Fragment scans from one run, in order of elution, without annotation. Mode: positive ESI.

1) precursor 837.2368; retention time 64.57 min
(653.6044 : 100)
(357.0675 : 73)
(358.0677 : 51)
(149.0450 : 50)
(654.6129 : 46)
(356.0706 : 42)
(221.0841 : 33)
(301.0596 : 31)
(355.0699 : 29)
(283.0486 : 28)
(223.0806 : 25)
(359.0638 : 24)
(146.9819 : 24)
(777.5949 : 24)
(300.0616 : 24)
(299.0615 : 23)
(287.0061 : 21)
(361.0266 : 19)
(222.0850 : 19)
(282.0522 : 18)
(360.0626 : 17)
(281.0516 : 17)
(151.0415 : 17)
(225.0433 : 16)
(285.0104 : 16)
(778.6052 : 16)
(343.0160 : 15)
(239.0942 : 15)

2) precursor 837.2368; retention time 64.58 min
(777.6428 : 100)
(357.0231 : 74)
(358.0293 : 64)
(778.6543 : 64)
(356.0583 : 49)
(359.0565 : 32)
(355.0474 : 31)
(283.0029 : 22)
(282.0153 : 12)
(506.1774 : 12)
(281.0237 : 11)
(360.0881 : 11)
(284.0216 : 10)
(432.1838 : 10)
(652.5671 : 9)
(431.0946 : 8)
(508.1494 : 8)
(820.3107 : 8)
(507.1696 : 8)
(776.5691 : 7)
(268.9708 : 7)
(505.1045 : 7)
(653.6355 : 6)
(285.0377 : 6)
(267.9907 : 5)
(266.9496 : 5)
(504.0945 : 4)
(651.5844 : 4)

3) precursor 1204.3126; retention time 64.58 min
(371.1410 : 100)
(429.1156 : 78)
(341.0044 : 53)
(445.1564 : 52)
(355.0568 : 37)
(266.9969 : 31)
(519.2716 : 31)
(503.3038 : 25)
(325.0246 : 21)
(281.0944 : 21)
(327.1049 : 18)
(856.9351 : 15)
(674.7806 : 12)
(1186.2449 : 11)
(556.3850 : 11)
(593.1265 : 11)
(447.1339 : 11)
(1187.2634 : 8)
(414.9554 : 7)
(888.8262 : 7)
(1047.9038 : 6)
(577.2062 : 6)
(1089.0411 : 5)
(250.8923 : 4)
(427.7794 : 4)
(779.7152 : 3)

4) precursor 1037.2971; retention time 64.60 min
(1020.2161 : 100)
(1021.0131 : 75)
(977.9204 : 49)
(980.3094 : 45)
(838.8142 : 29)
(699.3640 : 26)
(428.8600 : 25)
(694.9291 : 23)
(749.5356 : 20)
(810.5990 : 19)
(551.1259 : 19)
(979.0312 : 18)
(433.3842 : 18)
(914.7488 : 16)
(973.8864 : 16)
(757.7677 : 16)
(491.1917 : 16)
(731.5366 : 14)
(985.9211 : 14)
(835.9762 : 14)
(876.8756 : 14)
(579.2102 : 13)
(431.3977 : 13)
(837.7335 : 13)
(711.7131 : 13)
(897.8978 : 12)
(919.9249 : 12)
(697.2849 : 12)

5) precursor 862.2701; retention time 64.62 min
(802.6278 : 100)
(803.7140 : 65)
(677.4419 : 35)
(844.8433 : 29)
(756.6646 : 20)
(721.7263 : 10)
(844.1605 : 10)
(505.0370 : 9)
(780.6265 : 8)
(637.0789 : 8)
(459.5025 : 7)
(774.5095 : 7)
(502.9860 : 7)
(679.6404 : 7)
(655.6442 : 7)
(207.8723 : 7)
(764.0466 : 7)
(587.5403 : 6)
(785.0233 : 6)
(789.7584 : 6)
(564.6747 : 6)
(703.1344 : 6)
(339.1428 : 5)
(775.4652 : 5)
(817.7045 : 5)
(300.8671 : 5)
(283.0364 : 5)
(806.2789 : 4)

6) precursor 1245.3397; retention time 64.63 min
(1227.1531 : 100)
(1152.4606 : 81)
(1073.0531 : 79)
(950.8729 : 60)
(1158.5150 : 30)
(1184.9581 : 29)
(1215.3401 : 26)
(1080.9811 : 21)
(269.1048 : 20)
(1028.0342 : 20)

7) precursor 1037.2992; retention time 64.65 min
(1018.9502 : 100)
(1020.0302 : 55)
(890.7444 : 39)
(809.7557 : 35)
(548.0175 : 28)
(975.1774 : 26)
(976.8866 : 21)
(817.9746 : 20)
(833.6636 : 19)
(786.0677 : 18)
(897.7659 : 17)
(950.0796 : 17)
(928.9729 : 17)
(827.7277 : 16)
(949.0648 : 16)
(403.8907 : 16)
(960.5286 : 15)
(756.8259 : 14)
(855.9115 : 14)
(732.6427 : 14)
(916.8785 : 13)
(639.8113 : 13)
(935.7471 : 13)
(330.2320 : 12)
(904.8602 : 12)
(683.3417 : 12)
(631.7183 : 11)
(848.7263 : 11)

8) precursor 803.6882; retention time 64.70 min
(183.9828 : 100)
(662.6189 : 31)
(785.7034 : 24)
(184.9558 : 21)
(760.5781 : 9)
(185.9319 : 8)
(784.7513 : 8)
(759.5831 : 6)
(747.2625 : 6)
(661.5773 : 3)
(744.5905 : 3)
(679.5862 : 3)
(743.6042 : 1)
(748.4260 : 1)
(680.7046 : 1)

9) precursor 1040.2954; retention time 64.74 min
(991.3165 : 100)
(1022.0016 : 45)
(835.7271 : 39)
(1022.9003 : 37)
(980.2372 : 27)
(836.7936 : 23)
(963.0964 : 23)
(812.5953 : 12)
(251.1219 : 12)
(977.3500 : 11)
(1005.2965 : 10)
(982.1785 : 10)
(977.9683 : 10)
(341.2438 : 9)
(731.5503 : 8)
(1024.2407 : 8)
(990.3596 : 8)
(429.0406 : 8)
(908.6946 : 7)
(981.4760 : 7)
(563.1183 : 7)
(823.7695 : 6)
(968.7140 : 6)
(953.0249 : 6)
(1004.0776 : 6)
(355.1046 : 6)
(986.9916 : 6)
(866.5844 : 6)

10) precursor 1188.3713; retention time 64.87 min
(1112.3389 : 100)
(1171.0007 : 76)
(355.1352 : 72)
(445.1815 : 60)
(429.1343 : 43)
(1172.1819 : 41)
(957.9202 : 37)
(1116.0988 : 32)
(341.0282 : 31)
(841.8513 : 29)
(281.0596 : 29)
(430.0950 : 27)
(896.8678 : 27)
(1129.3815 : 26)
(1037.8853 : 25)
(836.7261 : 25)
(1040.8492 : 25)
(577.1230 : 21)
(944.9470 : 21)
(324.9167 : 20)
(1159.1160 : 19)
(356.0710 : 18)
(726.4926 : 18)
(796.7163 : 17)
(864.8733 : 17)
(1072.1047 : 17)
(755.7454 : 16)
(597.7107 : 15)

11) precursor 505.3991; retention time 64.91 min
(487.4087 : 100)
(283.0078 : 87)
(281.1328 : 67)
(417.0263 : 49)
(489.1261 : 38)
(460.3178 : 36)
(282.0379 : 33)
(447.1463 : 27)
(488.3067 : 25)
(445.4308 : 18)
(431.0755 : 16)
(221.0661 : 16)
(469.4249 : 14)
(283.9717 : 12)
(442.1993 : 10)
(459.4632 : 9)
(223.0435 : 8)
(343.0764 : 8)
(416.1935 : 8)
(341.1992 : 7)
(418.1586 : 7)
(222.0742 : 7)
(493.8600 : 7)
(470.3667 : 7)
(319.3084 : 6)
(393.4775 : 6)
(379.3782 : 6)
(175.1992 : 5)

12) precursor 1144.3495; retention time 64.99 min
(445.2049 : 100)
(429.1620 : 82)
(371.1130 : 78)
(355.0943 : 74)
(341.0386 : 35)
(503.1372 : 26)
(281.0493 : 25)
(267.0212 : 24)
(519.0806 : 22)
(1067.4436 : 20)
(325.0601 : 18)
(251.1121 : 13)
(327.0880 : 9)
(1126.1655 : 9)
(1020.6936 : 7)
(297.1591 : 7)
(1095.3301 : 6)
(1127.1072 : 6)
(415.1448 : 6)
(265.0523 : 5)
(860.6184 : 4)
(281.8104 : 4)
(1037.4631 : 4)
(576.9555 : 4)
(311.2359 : 4)
(1085.1372 : 4)
(1021.4382 : 3)
(1066.7511 : 3)

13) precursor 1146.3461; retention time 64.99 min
(355.0217 : 100)
(429.1569 : 72)
(445.1458 : 68)
(371.1191 : 68)
(430.2002 : 62)
(341.0078 : 54)
(356.1244 : 53)
(447.1475 : 50)
(446.1202 : 49)
(372.0490 : 47)
(431.1374 : 47)
(373.0735 : 41)
(357.1536 : 38)
(266.9952 : 29)
(505.1858 : 28)
(504.1975 : 27)
(342.0170 : 27)
(1069.4404 : 25)
(503.1927 : 23)
(280.9845 : 23)
(521.2782 : 21)
(325.0028 : 21)
(1127.9159 : 19)
(520.2107 : 14)
(1111.4377 : 14)
(1097.3655 : 14)
(326.0755 : 14)
(343.0859 : 13)

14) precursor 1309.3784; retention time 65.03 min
(1260.9723 : 100)
(1261.6012 : 60)
(341.1129 : 29)
(1259.3794 : 24)
(429.1390 : 22)
(1275.3973 : 21)
(1245.2410 : 19)
(371.2111 : 12)
(430.3017 : 11)
(355.2542 : 11)
(503.2536 : 9)
(519.1016 : 8)
(1292.3398 : 8)
(1010.3777 : 8)
(445.1010 : 8)
(1274.7701 : 7)
(839.0394 : 6)
(415.0160 : 6)
(652.3130 : 6)
(431.2756 : 5)
(324.8776 : 5)
(505.6143 : 5)
(357.1833 : 5)
(372.9174 : 4)
(374.1154 : 2)

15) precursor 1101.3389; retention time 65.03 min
(237.0791 : 100)
(238.0796 : 37)
(239.0756 : 24)
(163.0605 : 7)
(223.0646 : 6)
(311.0981 : 6)
(312.0991 : 5)
(240.0771 : 3)
(225.0424 : 3)
(224.0627 : 3)
(313.0944 : 2)
(149.0448 : 2)
(221.0862 : 2)
(207.0685 : 2)
(498.9922 : 2)
(295.0958 : 2)
(1055.8964 : 2)
(1072.0352 : 2)
(366.8211 : 1)
(513.0564 : 1)
(173.1691 : 1)
(192.8990 : 1)
(590.9308 : 1)
(221.9244 : 1)
(149.8351 : 1)
(202.0019 : 1)
(171.1520 : 1)
(487.8524 : 1)

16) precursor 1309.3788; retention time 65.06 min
(1260.2543 : 100)
(1274.3501 : 22)
(429.0793 : 20)
(356.0071 : 15)
(1258.9867 : 9)
(430.3626 : 8)
(355.0388 : 8)
(1104.9978 : 6)
(578.3250 : 5)
(359.0848 : 5)
(503.3713 : 5)
(369.1846 : 5)
(1117.7954 : 3)
(1243.8003 : 2)
(280.8761 : 2)

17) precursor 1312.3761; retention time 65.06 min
(1263.3253 : 100)
(355.1456 : 67)
(1262.3990 : 65)
(1260.7010 : 28)
(430.1989 : 28)
(521.1809 : 27)
(357.2237 : 26)
(1277.4749 : 24)
(506.1378 : 22)
(876.1084 : 20)
(816.6384 : 18)
(979.3512 : 15)
(692.6843 : 14)
(431.2578 : 14)
(281.1005 : 14)
(445.3071 : 12)
(356.1229 : 12)
(519.3044 : 12)
(415.7873 : 11)
(1244.8795 : 9)
(325.0825 : 8)

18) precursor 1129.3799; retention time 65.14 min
(1053.3644 : 100)
(1052.4500 : 22)
(1086.0099 : 12)
(1085.2466 : 11)
(1112.1144 : 11)
(355.1448 : 7)
(831.2484 : 7)
(429.1017 : 5)
(1081.3798 : 4)
(430.1370 : 4)
(237.0533 : 4)
(385.8913 : 4)
(1070.0193 : 3)
(281.0634 : 3)
(757.2532 : 3)
(683.2621 : 3)
(891.6106 : 3)
(865.8531 : 2)
(1072.9827 : 2)
(956.0172 : 2)
(905.2346 : 2)
(1029.5436 : 2)
(470.2647 : 2)
(524.4307 : 2)
(505.2017 : 2)
(846.7516 : 2)
(238.1910 : 2)
(782.5851 : 2)

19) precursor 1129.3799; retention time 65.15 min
(1052.3555 : 100)
(1084.6827 : 34)
(1051.4001 : 20)
(1084.0190 : 9)
(1112.0659 : 4)
(830.4298 : 4)
(1085.6537 : 4)
(430.1009 : 3)
(311.2304 : 3)
(237.0918 : 3)
(989.2145 : 3)
(949.4541 : 3)
(1070.0236 : 3)
(1068.9387 : 3)
(1111.1428 : 2)
(342.1097 : 2)
(829.3469 : 2)
(925.7974 : 2)
(857.1699 : 2)
(504.2298 : 2)
(1096.9772 : 2)
(1093.5481 : 2)
(577.5232 : 1)
(498.3015 : 1)
(744.9512 : 1)
(756.3756 : 1)
(825.6372 : 1)
(341.0192 : 1)

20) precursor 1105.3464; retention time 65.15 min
(237.0790 : 100)
(238.0798 : 51)
(239.0757 : 48)
(240.0776 : 12)
(223.0639 : 6)
(311.0980 : 6)
(163.0606 : 5)
(313.0971 : 5)
(122.9216 : 4)
(225.0457 : 3)
(149.0449 : 3)
(312.1006 : 3)
(224.0641 : 3)
(241.0723 : 2)
(314.0952 : 2)
(780.3645 : 2)
(226.0435 : 2)
(299.0623 : 1)
(300.0655 : 1)
(836.6948 : 1)
(206.9292 : 1)
(215.2453 : 1)
(227.9232 : 1)
(484.9900 : 1)
(435.6546 : 1)
(832.9441 : 1)
(207.0707 : 1)
(202.8713 : 1)

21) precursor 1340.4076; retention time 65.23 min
(431.0787 : 100)
(354.9524 : 72)
(505.1862 : 62)
(429.0283 : 49)
(355.9495 : 41)
(1262.8147 : 29)
(1277.3621 : 28)
(324.9407 : 27)
(579.0366 : 27)
(623.1871 : 23)
(1246.6359 : 22)
(430.1035 : 22)
(475.0576 : 21)
(1089.8502 : 20)
(504.1759 : 18)
(1238.0844 : 18)
(340.8566 : 16)
(864.8352 : 15)
(1323.0857 : 15)
(576.4706 : 13)
(339.0837 : 13)
(432.1183 : 12)
(326.0929 : 12)
(654.2370 : 12)
(1298.2345 : 11)
(357.1421 : 11)
(330.9864 : 10)
(416.0099 : 10)

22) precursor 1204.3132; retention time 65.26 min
(355.1003 : 100)
(371.1544 : 79)
(445.1471 : 58)
(431.0145 : 56)
(429.0690 : 47)
(340.9975 : 47)
(280.9999 : 47)
(356.1516 : 39)
(267.0209 : 36)
(357.0224 : 34)
(372.3549 : 33)
(342.9801 : 29)
(430.0873 : 22)
(503.7491 : 22)
(342.0337 : 22)
(269.0620 : 21)
(1107.1145 : 19)
(373.1660 : 19)
(327.0041 : 19)
(1128.2579 : 18)
(447.0609 : 16)
(1071.1210 : 16)
(519.3156 : 15)
(910.0872 : 15)
(327.9573 : 14)
(250.9252 : 14)
(1189.2761 : 13)
(325.3032 : 13)

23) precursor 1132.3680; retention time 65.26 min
(1055.4139 : 100)
(1083.3699 : 48)
(1068.9918 : 29)
(1072.0347 : 27)
(1103.2096 : 24)
(1074.7594 : 23)
(268.9804 : 22)
(447.2842 : 22)
(429.2856 : 20)
(667.3420 : 20)
(1097.4320 : 20)
(594.3040 : 17)
(878.9275 : 17)
(237.0256 : 16)
(962.0490 : 15)
(311.1566 : 15)
(1027.1396 : 14)
(813.8759 : 14)
(685.4613 : 14)
(321.3396 : 13)
(779.8894 : 12)
(1071.2627 : 12)
(379.2367 : 11)
(831.3685 : 11)
(914.9504 : 11)
(816.4355 : 11)
(1054.6096 : 10)
(840.6466 : 10)

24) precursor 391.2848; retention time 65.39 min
(279.1176 : 100)
(148.9810 : 98)
(113.0763 : 32)
(260.9343 : 22)
(166.9678 : 20)
(373.2984 : 11)
(233.0226 : 2)
(280.1898 : 2)
(333.2523 : 2)
(374.2801 : 2)
(294.9165 : 1)
(251.0860 : 1)
(331.3492 : 1)

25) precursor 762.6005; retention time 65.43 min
(184.0232 : 100)
(663.4924 : 13)
(762.6025 : 10)
(577.5819 : 7)
(621.6318 : 5)
(744.7668 : 4)
(185.0125 : 4)
(524.4388 : 2)
(745.7917 : 1)
(506.2020 : 1)
(283.0156 : 1)
(638.7045 : 1)
(505.1501 : 1)
(743.9253 : 1)
(507.1869 : 1)
(717.8240 : 1)

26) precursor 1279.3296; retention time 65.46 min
(429.0746 : 100)
(355.0343 : 94)
(445.2044 : 87)
(371.0668 : 71)
(430.1550 : 62)
(341.0224 : 44)
(447.1661 : 43)
(355.9999 : 40)
(342.0320 : 37)
(280.9640 : 33)
(431.2090 : 30)
(505.1918 : 30)
(446.2113 : 30)
(372.0279 : 24)
(1236.2673 : 22)
(267.0405 : 21)
(373.1458 : 20)
(1262.3928 : 19)
(342.9740 : 19)
(519.1948 : 19)
(1221.1718 : 19)
(1261.7502 : 19)
(520.2124 : 19)
(1234.1190 : 18)
(324.9376 : 16)
(326.9545 : 15)
(1194.9773 : 14)
(1220.1057 : 13)

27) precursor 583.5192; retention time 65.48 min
(285.2107 : 100)
(267.2508 : 51)
(327.2813 : 50)
(523.4836 : 49)
(565.4730 : 44)
(566.5178 : 20)
(509.3987 : 14)
(538.5548 : 13)
(495.4089 : 11)
(574.5239 : 11)
(525.3604 : 9)
(547.4739 : 9)
(520.4847 : 9)
(269.2912 : 8)
(507.4799 : 8)
(539.4827 : 7)
(524.3983 : 6)
(453.3944 : 6)
(326.3203 : 6)
(339.3969 : 6)
(451.3464 : 6)
(309.1521 : 6)
(197.0362 : 5)
(443.1838 : 5)
(541.3666 : 5)
(295.1866 : 5)
(395.2422 : 5)
(337.2169 : 5)

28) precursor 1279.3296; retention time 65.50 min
(355.0480 : 100)
(371.0788 : 88)
(445.0965 : 74)
(429.0392 : 65)
(340.9709 : 65)
(446.1322 : 47)
(430.0161 : 36)
(356.0993 : 34)
(280.9603 : 33)
(372.1390 : 28)
(324.9440 : 26)
(503.1192 : 21)
(519.1530 : 17)
(1261.5031 : 17)
(342.0076 : 15)
(266.9571 : 15)
(520.1654 : 13)
(504.1296 : 12)
(325.9863 : 8)
(1262.3810 : 8)
(282.0116 : 8)
(1218.3965 : 8)
(415.0605 : 7)
(1221.2836 : 6)
(327.0563 : 6)
(296.9632 : 6)
(1249.5355 : 6)
(447.0620 : 5)

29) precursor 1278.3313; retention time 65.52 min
(445.1631 : 100)
(371.0038 : 80)
(429.1667 : 69)
(355.1560 : 69)
(341.0159 : 57)
(324.9613 : 31)
(503.1785 : 30)
(281.1421 : 26)
(519.0908 : 23)
(267.0009 : 14)
(265.0072 : 11)
(371.7026 : 7)
(1260.3994 : 6)
(669.5116 : 6)
(1034.2600 : 5)
(963.1204 : 5)
(295.9930 : 4)
(919.7129 : 4)
(1118.4340 : 4)
(1201.2526 : 4)
(1040.0651 : 3)
(1205.5719 : 3)
(1056.4697 : 3)
(326.9496 : 3)
(1243.0900 : 3)
(1248.6350 : 3)
(889.2069 : 3)
(1215.3998 : 3)

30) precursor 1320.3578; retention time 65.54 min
(1302.3099 : 100)
(1281.8868 : 85)
(1005.9946 : 66)
(655.4780 : 55)
(559.6154 : 50)
(489.4526 : 44)
(982.9243 : 42)
(864.6252 : 39)
(1190.1919 : 34)
(1288.5785 : 33)
(384.9966 : 18)
(1237.8562 : 16)
(1261.2544 : 14)

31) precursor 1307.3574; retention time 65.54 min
(355.1235 : 100)
(503.1724 : 96)
(371.1017 : 84)
(445.1068 : 80)
(429.1381 : 69)
(372.1320 : 59)
(1289.1444 : 56)
(430.1065 : 49)
(1263.2354 : 37)
(446.1468 : 30)
(978.1892 : 22)
(325.9239 : 21)
(1052.9204 : 21)
(1153.9491 : 20)
(722.8027 : 20)
(1290.5543 : 20)
(1112.3956 : 18)
(811.1299 : 17)
(1038.6674 : 17)
(341.0831 : 17)
(761.6971 : 17)
(1064.1798 : 17)
(1163.1395 : 16)
(921.7053 : 16)
(957.0292 : 16)
(326.8987 : 16)
(837.8988 : 16)
(948.4349 : 15)

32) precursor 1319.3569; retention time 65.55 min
(966.3029 : 100)
(1044.6780 : 96)
(1157.6177 : 95)
(1172.7947 : 87)
(683.4045 : 86)
(888.2112 : 85)
(1161.5486 : 80)
(1302.5698 : 80)
(849.0321 : 78)
(967.0490 : 74)
(1258.4994 : 56)
(814.6355 : 51)
(706.3451 : 50)
(1221.9622 : 47)
(738.7712 : 47)
(914.9585 : 46)
(1266.1763 : 45)
(521.4227 : 44)
(1232.3987 : 42)
(1242.7739 : 38)
(1102.8978 : 36)
(1204.5531 : 35)
(328.1754 : 35)
(1262.5706 : 34)
(1289.2827 : 34)
(796.6130 : 32)
(1067.3608 : 31)
(1083.7628 : 30)

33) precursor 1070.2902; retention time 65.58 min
(237.0051 : 100)
(355.0432 : 23)
(311.0484 : 19)
(429.0469 : 15)
(371.0479 : 14)
(607.1747 : 12)
(341.0779 : 11)
(533.2430 : 10)
(755.1882 : 8)
(385.1523 : 8)
(445.1601 : 8)
(459.1529 : 8)
(681.1597 : 7)
(281.0505 : 7)
(503.1397 : 6)
(1038.2925 : 4)
(519.1923 : 4)
(237.9694 : 3)
(266.9937 : 3)
(1037.4186 : 2)
(250.9325 : 2)
(1052.0540 : 2)
(248.9386 : 2)
(415.0861 : 1)
(1021.5214 : 1)
(326.9546 : 1)
(325.0010 : 1)
(370.3898 : 1)

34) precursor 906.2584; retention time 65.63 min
(355.0700 : 100)
(359.0287 : 87)
(221.0843 : 65)
(341.0181 : 60)
(149.0449 : 52)
(299.0619 : 49)
(225.0429 : 44)
(281.0513 : 39)
(285.0097 : 36)
(239.0948 : 31)
(429.0889 : 29)
(415.0369 : 18)
(400.9849 : 16)
(167.0553 : 11)
(344.9763 : 10)
(418.9954 : 9)
(266.9989 : 7)
(147.0657 : 5)
(475.0034 : 5)
(207.0320 : 5)
(295.1030 : 5)
(326.9655 : 3)
(209.0112 : 3)
(324.9869 : 3)
(184.0732 : 2)
(223.0639 : 2)
(227.0223 : 2)
(489.0538 : 2)

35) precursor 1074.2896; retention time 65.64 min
(237.0790 : 100)
(239.0757 : 42)
(238.0793 : 42)
(240.0784 : 7)
(223.0631 : 6)
(312.1005 : 5)
(311.0982 : 3)
(299.0635 : 3)
(313.0963 : 3)
(225.0628 : 3)
(974.6248 : 3)
(224.0599 : 2)
(281.0497 : 2)
(306.7961 : 2)
(355.0707 : 2)
(370.2720 : 2)
(282.8871 : 2)
(851.3456 : 2)
(756.4990 : 2)
(413.1925 : 2)
(108.0725 : 2)
(537.6312 : 2)
(753.5936 : 2)
(1026.7064 : 2)
(309.9416 : 2)
(744.4847 : 2)
(235.2022 : 2)
(172.8434 : 2)

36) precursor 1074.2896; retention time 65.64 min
(237.0107 : 100)
(238.0245 : 54)
(239.0284 : 49)
(355.1106 : 18)
(311.0997 : 13)
(313.0728 : 11)
(431.0959 : 10)
(312.0154 : 10)
(373.1425 : 9)
(371.1520 : 9)
(342.0862 : 7)
(386.1951 : 7)
(757.4360 : 7)
(240.1303 : 7)
(611.1432 : 6)
(281.9535 : 6)
(357.0562 : 6)
(684.2211 : 6)
(358.1494 : 6)
(759.1962 : 6)
(372.1203 : 6)
(356.1177 : 6)
(445.2549 : 5)
(535.2031 : 5)
(281.0262 : 5)
(314.1321 : 4)
(1042.1619 : 4)
(268.9900 : 4)

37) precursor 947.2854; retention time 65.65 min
(928.8612 : 100)
(930.0065 : 54)
(883.4169 : 53)
(884.3546 : 39)
(901.9041 : 31)
(785.6074 : 30)
(836.8539 : 28)
(887.6964 : 24)
(690.6276 : 22)
(649.5538 : 20)
(784.6179 : 18)
(911.8264 : 18)
(811.5483 : 18)
(829.7139 : 18)
(886.7092 : 17)
(747.9644 : 17)
(888.5952 : 16)
(898.9749 : 16)
(905.7097 : 14)
(820.9031 : 13)
(861.7908 : 13)
(930.8763 : 13)
(889.5931 : 12)
(813.6030 : 12)
(800.7242 : 12)
(711.6040 : 12)
(779.2445 : 11)
(764.5568 : 11)

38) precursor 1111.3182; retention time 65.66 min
(1094.0913 : 100)
(1052.1407 : 84)
(1082.3240 : 53)
(1032.8481 : 52)
(1054.0513 : 51)
(371.2374 : 49)
(856.4752 : 38)
(995.9930 : 37)
(839.7836 : 35)
(836.7063 : 33)
(990.0681 : 33)
(811.5928 : 31)
(961.8817 : 30)
(828.7567 : 29)
(500.6072 : 29)
(1042.9803 : 29)
(838.0277 : 27)
(875.3837 : 25)
(985.1362 : 25)
(1053.3417 : 24)
(1034.3806 : 23)
(712.3833 : 22)
(950.9886 : 21)
(749.7114 : 21)
(946.3149 : 20)
(807.9014 : 20)
(1055.3483 : 20)
(911.0486 : 19)

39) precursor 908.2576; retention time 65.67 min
(355.0699 : 100)
(221.0844 : 95)
(359.0288 : 90)
(149.0449 : 80)
(225.0429 : 60)
(357.0677 : 58)
(341.0180 : 57)
(299.0620 : 56)
(361.0262 : 50)
(281.0512 : 48)
(356.0707 : 47)
(360.0290 : 40)
(239.0948 : 39)
(285.0095 : 34)
(343.0163 : 33)
(342.0187 : 25)
(429.0893 : 24)
(431.0861 : 23)
(301.0583 : 21)
(223.0802 : 20)
(300.0622 : 19)
(222.0845 : 18)
(415.0368 : 16)
(283.0483 : 15)
(430.0900 : 15)
(282.0515 : 14)
(286.0100 : 14)
(167.0552 : 13)

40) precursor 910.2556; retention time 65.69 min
(357.0672 : 100)
(221.0837 : 92)
(149.0447 : 91)
(361.0257 : 88)
(355.0691 : 68)
(359.0297 : 61)
(356.0699 : 58)
(225.0429 : 58)
(343.0156 : 56)
(299.0616 : 48)
(360.0284 : 47)
(301.0588 : 38)
(341.0173 : 38)
(239.0945 : 37)
(358.0677 : 37)
(281.0512 : 37)
(223.0804 : 36)
(222.0846 : 36)
(431.0871 : 31)
(285.0092 : 31)
(342.0181 : 31)
(362.0258 : 30)
(287.0064 : 30)
(283.0476 : 29)
(300.0613 : 27)
(151.0414 : 25)
(226.0425 : 24)
(227.0387 : 24)

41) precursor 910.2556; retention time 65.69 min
(431.0992 : 100)
(357.0810 : 48)
(432.0960 : 46)
(430.1120 : 44)
(429.0801 : 38)
(433.0884 : 35)
(355.0659 : 28)
(356.0772 : 27)
(343.0165 : 22)
(358.0721 : 20)
(341.0159 : 15)
(893.3253 : 12)
(342.1016 : 12)
(283.0302 : 11)
(281.0503 : 11)
(359.0366 : 10)
(344.0031 : 9)
(282.0818 : 7)
(505.1297 : 6)
(266.9934 : 6)
(268.9875 : 5)
(345.0247 : 5)
(506.1357 : 4)
(267.9738 : 3)
(284.0388 : 3)
(504.1298 : 3)
(221.1478 : 3)
(285.1608 : 3)

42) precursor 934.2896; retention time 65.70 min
(916.9183 : 100)
(429.1356 : 70)
(874.1394 : 63)
(743.4854 : 50)
(766.8317 : 47)
(355.2556 : 45)
(287.0598 : 37)
(856.7361 : 34)
(823.6978 : 34)
(889.4349 : 34)
(915.7822 : 32)
(802.1234 : 30)
(725.5813 : 29)
(503.5671 : 28)
(340.9222 : 28)
(756.6550 : 27)
(902.3326 : 27)
(661.4323 : 26)
(397.4307 : 24)
(677.7770 : 24)
(497.5881 : 23)
(843.0100 : 23)
(791.4209 : 22)
(651.2802 : 21)
(312.3679 : 20)
(656.7075 : 20)
(800.5641 : 20)
(281.0821 : 19)

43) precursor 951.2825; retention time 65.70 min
(341.0845 : 100)
(933.0011 : 93)
(446.2562 : 86)
(891.7670 : 85)
(519.9951 : 76)
(848.7528 : 52)
(864.0236 : 48)
(934.0344 : 47)
(281.2326 : 43)
(371.0517 : 43)
(866.8212 : 43)
(445.0178 : 40)
(521.0424 : 39)
(554.1312 : 39)
(741.2039 : 35)
(853.8140 : 34)
(745.6997 : 33)
(268.0267 : 28)
(892.7804 : 28)
(355.2703 : 26)
(699.4135 : 25)
(503.1348 : 24)
(821.8804 : 22)
(267.0751 : 22)
(908.8009 : 20)
(849.8007 : 19)
(429.3306 : 18)
(223.0131 : 16)

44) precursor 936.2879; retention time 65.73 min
(918.5774 : 100)
(355.1134 : 88)
(304.1209 : 75)
(684.3816 : 58)
(305.9032 : 40)
(846.9745 : 37)
(430.1866 : 32)
(651.4639 : 31)
(473.2012 : 30)
(847.7455 : 28)
(357.0150 : 27)
(356.1211 : 27)
(610.4807 : 23)
(505.4274 : 21)
(664.8038 : 17)
(652.0885 : 17)
(325.0080 : 17)
(606.4411 : 16)
(580.4335 : 15)
(878.6621 : 12)
(570.3519 : 12)
(371.2534 : 11)
(283.0623 : 11)
(251.2451 : 10)
(827.9614 : 9)
(605.6665 : 7)
(431.3997 : 6)
(564.0632 : 6)

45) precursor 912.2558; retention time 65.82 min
(357.0683 : 100)
(149.0449 : 84)
(361.0265 : 80)
(358.0677 : 62)
(223.0808 : 59)
(221.0840 : 52)
(359.0619 : 52)
(356.0709 : 51)
(301.0587 : 50)
(362.0252 : 48)
(343.0157 : 46)
(225.0430 : 44)
(363.0241 : 43)
(355.0701 : 37)
(344.0159 : 36)
(283.0483 : 35)
(287.0074 : 35)
(222.0854 : 33)
(227.0391 : 33)
(360.0308 : 33)
(151.0416 : 32)
(241.0915 : 31)
(299.0616 : 27)
(239.0947 : 27)
(345.0132 : 27)
(342.0189 : 25)
(281.0511 : 23)
(431.0861 : 23)

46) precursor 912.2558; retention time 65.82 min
(433.1119 : 100)
(431.1129 : 96)
(432.0888 : 79)
(357.0578 : 55)
(912.2596 : 54)
(358.0786 : 34)
(430.1059 : 33)
(359.0844 : 31)
(343.0215 : 29)
(434.0924 : 26)
(356.0898 : 26)
(895.1155 : 21)
(429.1038 : 20)
(355.0771 : 18)
(435.0795 : 16)
(345.0084 : 16)
(344.0030 : 16)
(283.0052 : 13)
(342.0388 : 12)
(341.0093 : 12)
(268.9311 : 9)
(360.0424 : 8)
(282.0283 : 7)
(506.2636 : 6)
(281.0290 : 6)
(505.1683 : 6)
(507.1555 : 5)
(285.0743 : 5)

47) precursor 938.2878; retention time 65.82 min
(920.7783 : 100)
(919.6643 : 56)
(306.0453 : 31)
(877.7268 : 30)
(431.1425 : 27)
(681.7352 : 26)
(845.7800 : 22)
(682.4656 : 22)
(581.4321 : 20)
(306.9247 : 19)
(433.1781 : 18)
(677.5184 : 16)
(637.4370 : 16)
(799.9418 : 15)
(777.6129 : 14)
(878.7261 : 14)
(655.7961 : 13)
(837.5771 : 13)
(640.4612 : 13)
(372.1654 : 12)
(570.3090 : 12)
(901.8334 : 12)
(900.9594 : 12)
(819.8054 : 12)
(335.2455 : 11)
(879.7062 : 11)
(918.0677 : 10)
(921.6200 : 10)

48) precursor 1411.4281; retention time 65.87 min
(1034.8917 : 100)
(1394.3523 : 91)
(1353.1764 : 83)
(429.1372 : 54)
(415.0416 : 11)

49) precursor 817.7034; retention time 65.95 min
(184.0518 : 100)
(185.0508 : 21)
(799.7618 : 17)
(798.7654 : 6)
(186.0501 : 5)

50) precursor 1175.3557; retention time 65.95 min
(237.0791 : 100)
(238.0796 : 22)
(239.0757 : 14)
(223.0632 : 8)
(311.0986 : 6)
(163.0603 : 5)
(225.0433 : 4)
(299.0611 : 2)
(312.0998 : 2)
(149.0452 : 2)
(221.0828 : 2)
(281.0518 : 1)
(313.0964 : 1)
(181.0717 : 1)
(207.0679 : 1)
(207.0321 : 1)

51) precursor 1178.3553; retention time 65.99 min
(237.0790 : 100)
(238.0795 : 34)
(239.0757 : 32)
(223.0632 : 8)
(311.0982 : 6)
(163.0602 : 6)
(240.0758 : 4)
(313.0940 : 3)
(225.0464 : 3)
(149.0450 : 3)
(312.0984 : 2)
(224.0623 : 2)
(299.0630 : 1)
(221.0840 : 1)
(207.0671 : 1)
(281.0497 : 1)
(181.0708 : 1)
(165.0558 : 1)
(300.0678 : 1)
(227.0403 : 1)
(357.0676 : 1)

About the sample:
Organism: Mus musculus
Instrument: LTQ Orbitrap Velos Pro
Study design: Lipidomics of mouse lung after infection with wild-type or mutant H7N9 influenza virus, compared with mock inoculation. Lungs were collected at 1, 2, 4 and 7 days after infection with about 5 biological replicates per group.
This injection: material: lung; method: lipidomics LC-MS/MS positive mode, LTQ Orbitrap Velos Pro; time: 2 days
Title: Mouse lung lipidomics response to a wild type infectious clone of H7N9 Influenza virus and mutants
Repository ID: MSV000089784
